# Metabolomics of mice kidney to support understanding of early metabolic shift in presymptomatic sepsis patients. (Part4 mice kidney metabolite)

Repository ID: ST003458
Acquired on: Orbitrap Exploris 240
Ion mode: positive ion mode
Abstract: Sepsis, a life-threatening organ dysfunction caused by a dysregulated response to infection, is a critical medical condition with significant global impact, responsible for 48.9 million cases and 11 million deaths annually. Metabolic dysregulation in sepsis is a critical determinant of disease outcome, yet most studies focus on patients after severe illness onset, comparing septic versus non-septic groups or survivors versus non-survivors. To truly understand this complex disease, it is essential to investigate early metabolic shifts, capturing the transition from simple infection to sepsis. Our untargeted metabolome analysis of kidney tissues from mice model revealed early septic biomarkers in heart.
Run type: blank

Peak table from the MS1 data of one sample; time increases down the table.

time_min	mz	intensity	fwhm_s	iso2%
1.01	102.970	5.0e5	3	-
1.01	232.928	3.6e5	3	-
1.01	116.986	2.4e5	3	-
1.01	230.890	1.6e5	4	-
1.01	214.918	1.5e5	3	-
1.01	266.911	1.2e5	4	-
1.01	250.939	1.2e5	2	-
1.01	490.806	9.5e4	3	-
1.01	134.996	9.1e4	3	-
1.01	378.859	8.9e4	3	-
1.01	120.957	8.5e4	3	-
1.01	506.778	7.1e4	4	-
1.01	120.981	7.1e4	4	-
1.01	247.916	6.5e4	4	-
1.01	166.986	6.3e4	4	-
1.01	88.953	6.2e4	3	-
1.01	265.927	5.1e4	4	-
1.01	360.848	4.9e4	3	-
1.01	136.986	4.6e4	70	-
1.01	394.831	4.1e4	5	-
1.01	143.002	3.4e4	4	-
1.03	376.820	4.0e4	4	-
1.06	133.097	2.0e5	3	-
1.06	115.087	8.3e4	4	-
1.08	147.113	1.6e5	3	-
1.08	112.087	8.5e4	3	-
1.08	189.073	4.5e4	5	-
1.08	115.037	4.3e4	5	-
1.08	314.850	3.9e4	3	-
1.09	114.091	2.0e5	6	-
1.10	114.066	9.3e4	7	-
1.10	168.077	8.0e4	4	-
1.10	107.974	5.3e4	8	-
1.10	293.136	3.6e4	3	-
1.12	76.039	1.4e5	3	-
1.12	243.109	1.1e5	5	-
1.12	175.964	7.1e4	3	-
1.12	195.946	4.0e4	2	-
1.12	107.053	3.5e4	4	-
1.13	88.039	2.7e5	3	-
1.13	134.045	1.5e5	3	-
1.13	213.098	1.4e5	5	-
1.13	205.975	1.2e5	3	-
1.13	245.973	6.2e4	3	-
1.13	252.144	5.3e4	18	-
1.13	144.997	4.5e4	64	-
1.13	233.969	3.4e4	3	-
1.14	277.093	1.6e5	4	-
1.14	111.075	8.8e4	3	-
1.14	256.002	8.5e4	4	-
1.14	133.061	7.8e4	3	-
1.14	95.060	6.6e4	4	-
1.14	157.074	5.9e4	3	-
1.14	116.034	3.4e4	3	-
1.16	90.055	4.1e5	4	-
1.16	189.980	5.1e4	4	-
1.18	69.045	4.3e5	5	-
1.19	147.076	4.7e5	3	-
1.19	130.050	3.3e5	4	-
1.19	114.091	2.1e5	7	-
1.19	227.114	1.2e5	4	-
1.20	120.065	5.0e5	3	-
1.20	74.060	3.0e5	4	-
1.20	102.055	2.1e5	4	-
1.20	257.124	5.1e4	4	-
1.21	76.076	2.3e5	3	-
1.21	258.110	5.6e4	2	-
1.21	158.092	5.5e4	3	-
1.21	89.076	4.7e4	3	-
1.21	176.116	3.6e4	3	-
1.22	135.081	2.5e5	4	-
1.22	106.086	1.8e5	3	-
1.22	148.060	1.3e5	3	-
1.22	107.086	9.3e4	3	-
1.22	253.017	8.6e4	3	-
1.22	152.086	8.6e4	3	-
1.22	158.167	4.9e4	3	-
1.22	88.069	3.9e4	3	-
1.22	113.107	3.4e4	4	-
1.25	88.076	2.2e5	7	-
1.25	505.831	1.2e5	4	-
1.25	239.106	3.7e4	3	-
1.26	306.895	4.8e4	4	-
1.27	104.107	2.5e5	4	-
1.27	381.800	3.5e4	13	-
1.29	150.112	1.0e5	3	-
1.30	113.071	3.4e5	4	-
1.30	115.087	1.8e5	4	-
1.30	198.085	1.1e5	3	-
1.30	114.055	1.1e5	5	-
1.30	276.028	7.6e4	3	-
1.30	70.065	7.3e4	4	-
1.30	166.053	6.6e4	3	-
1.30	375.953	6.1e4	4	-
1.30	322.879	5.3e4	71	-
1.30	313.162	4.8e4	3	-
1.31	69.045	4.6e5	9	-
1.32	164.128	8.7e4	3	-
1.34	90.948	8.2e4	44	-
1.34	460.830	3.8e4	13	-
